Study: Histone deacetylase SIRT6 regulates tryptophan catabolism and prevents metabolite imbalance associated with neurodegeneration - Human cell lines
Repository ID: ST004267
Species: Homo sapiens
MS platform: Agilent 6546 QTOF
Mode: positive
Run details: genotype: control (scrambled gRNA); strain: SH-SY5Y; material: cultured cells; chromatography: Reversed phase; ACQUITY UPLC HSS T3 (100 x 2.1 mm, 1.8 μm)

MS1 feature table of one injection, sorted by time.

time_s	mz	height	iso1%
388	514.202	1.8e4	-
388	651.222	1.7e4	40
388	305.021	1.6e4	-
388	289.049	1.5e4	-
388	205.449	1.4e4	-
388	447.136	1.4e4	-
388	173.071	1.3e4	-
388	158.060	1.3e4	-
388	205.506	1.2e4	-
388	364.186	1.2e4	-
389	205.311	4.2e4	-
389	788.170	3.5e4	31
389	407.170	2.9e4	31
389	205.354	2.1e4	-
389	205.391	1.7e4	-
391	390.186	3.0e4	30
391	160.133	2.6e4	-
391	698.385	2.1e4	47
391	449.199	1.9e4	-
391	182.115	1.9e4	-
391	345.151	1.6e4	-
392	340.162	1.0e5	18
392	453.150	6.5e4	29
392	679.221	4.4e4	35
392	405.202	2.0e4	40
392	701.203	1.6e4	-
392	832.114	1.4e4	-
392	344.157	1.4e4	-
393	115.087	9.3e4	-
393	424.210	7.8e4	-
393	327.099	6.8e4	-
393	369.212	6.6e4	20
393	96.080	5.9e4	-
393	137.069	4.6e4	-
393	245.185	4.6e4	-
393	153.578	3.8e4	-
393	189.606	3.8e4	-
393	311.127	3.7e4	-
393	408.233	3.7e4	-
393	287.154	3.5e4	-
393	255.042	3.4e4	-
393	246.126	3.3e4	-
393	317.144	2.9e4	-
393	475.131	2.6e4	-
393	239.070	2.1e4	-
393	174.123	2.1e4	-
393	440.180	2.1e4	-
393	362.144	2.0e4	-
393	79.054	2.0e4	-
393	223.092	2.0e4	-
393	109.560	1.8e4	-
393	878.086	1.8e4	-
393	69.070	1.5e4	-
393	97.064	1.5e4	-
393	214.015	1.4e4	-
393	265.035	1.4e4	-
393	114.354	1.4e4	-
393	198.043	1.3e4	-
394	307.115	5.8e4	-
394	510.193	5.5e4	54
394	117.549	5.0e4	-
394	82.945	4.7e4	-
394	414.182	4.2e4	-
394	261.155	4.1e4	-
394	125.535	3.5e4	-
394	250.171	3.2e4	-
394	467.284	2.3e4	69
394	307.019	2.1e4	-
394	309.112	2.1e4	-
394	363.624	2.0e4	-
394	97.036	1.9e4	-
394	398.204	1.6e4	-
394	439.675	1.6e4	-
394	116.105	1.4e4	-
396	340.464	6.9e4	58
396	231.120	1.9e4	-
396	117.055	1.3e4	-
397	227.558	8.1e4	-
397	293.113	7.5e4	-
397	454.109	4.6e4	-
397	315.094	4.4e4	-
397	593.265	2.1e4	72
398	508.002	5.8e4	-
398	432.025	1.8e4	-
398	530.244	1.4e4	-
398	573.287	1.4e4	-
399	249.086	7.5e4	-
399	494.713	6.8e4	47
399	295.165	5.9e4	-
399	263.142	4.0e4	-
399	988.420	3.8e4	-
399	712.219	3.4e4	-
399	712.361	2.9e4	-
399	280.960	2.7e4	-
399	830.754	2.6e4	81
399	712.075	2.2e4	-
399	712.505	2.2e4	-
399	830.588	2.0e4	129
399	301.975	1.5e4	-
399	712.648	1.4e4	-
401	258.662	7.0e4	34
401	516.317	6.3e4	33
401	158.117	3.7e4	-
401	321.130	3.3e4	-
401	141.091	2.0e4	-
401	277.118	1.8e4	-
401	409.574	1.5e4	-
402	248.095	4.2e4	18
402	262.118	2.0e4	-
402	434.572	1.4e4	-
402	433.207	1.3e4	-
403	144.065	1.1e5	-
403	230.024	1.1e5	-
403	327.134	7.1e4	14
403	150.058	7.0e4	-
403	236.032	6.4e4	-
403	261.130	4.3e4	-
403	351.189	3.7e4	-
403	104.053	3.5e4	-
403	405.568	3.1e4	34
403	331.129	3.0e4	-
403	383.228	3.0e4	-
403	396.158	2.9e4	-
403	145.049	2.2e4	-
403	398.223	2.1e4	35
403	136.025	1.8e4	-
403	795.438	1.7e4	50
404	571.786	1.0e5	56
404	451.198	1.0e5	52
404	901.388	8.9e4	39
404	923.369	7.9e4	44
404	830.126	6.5e4	33
404	708.366	4.6e4	-
404	330.165	3.6e4	-
404	420.544	3.4e4	-
404	185.078	2.8e4	-
404	412.559	2.8e4	31
404	470.739	2.5e4	-
404	490.759	2.5e4	-
404	352.147	2.4e4	-
404	393.585	1.9e4	-
404	852.107	1.8e4	39
404	420.041	1.4e4	-
404	824.112	1.4e4	-
404	825.924	1.3e4	-
404	365.177	1.3e4	-
404	582.777	1.2e4	-
406	353.116	5.9e4	-
406	279.685	4.1e4	33
406	708.510	4.0e4	-
406	225.109	4.0e4	-
406	826.260	3.6e4	75
406	826.093	3.2e4	119
406	708.223	3.1e4	-
406	708.653	2.6e4	-
406	415.218	2.5e4	-
406	201.109	2.3e4	-
406	708.796	1.8e4	-
406	708.080	1.6e4	-
406	991.508	1.2e4	-
407	789.546	1.0e5	-
407	788.744	8.8e4	62
407	986.179	7.7e4	-
407	421.174	5.9e4	-
407	985.929	5.9e4	95
407	286.175	5.0e4	-
407	986.680	4.5e4	-
407	985.678	3.3e4	-
407	322.175	2.8e4	-
407	657.956	1.6e4	-
408	733.228	5.1e4	-
408	958.947	4.1e4	-
408	959.281	3.5e4	-
408	822.241	3.0e4	-
408	958.780	2.9e4	178
408	822.099	2.8e4	-
408	822.385	2.5e4	-
408	733.514	2.1e4	-
409	901.444	9.6e4	144
409	319.136	9.3e4	-
409	621.944	8.5e4	-
409	998.301	8.4e4	-
409	997.699	8.0e4	39
409	831.751	7.9e4	91
409	998.501	5.9e4	-
409	831.584	5.3e4	152
409	733.083	5.0e4	-
409	212.571	4.2e4	29
409	855.096	4.1e4	83
409	447.238	4.0e4	-
409	299.125	3.4e4	-
409	997.499	3.4e4	-
409	732.941	3.3e4	-
409	552.395	3.3e4	-
409	552.505	3.0e4	-
409	854.930	2.9e4	143
409	357.212	2.9e4	-
409	921.406	2.9e4	-
409	733.370	2.8e4	-
409	831.418	2.6e4	-
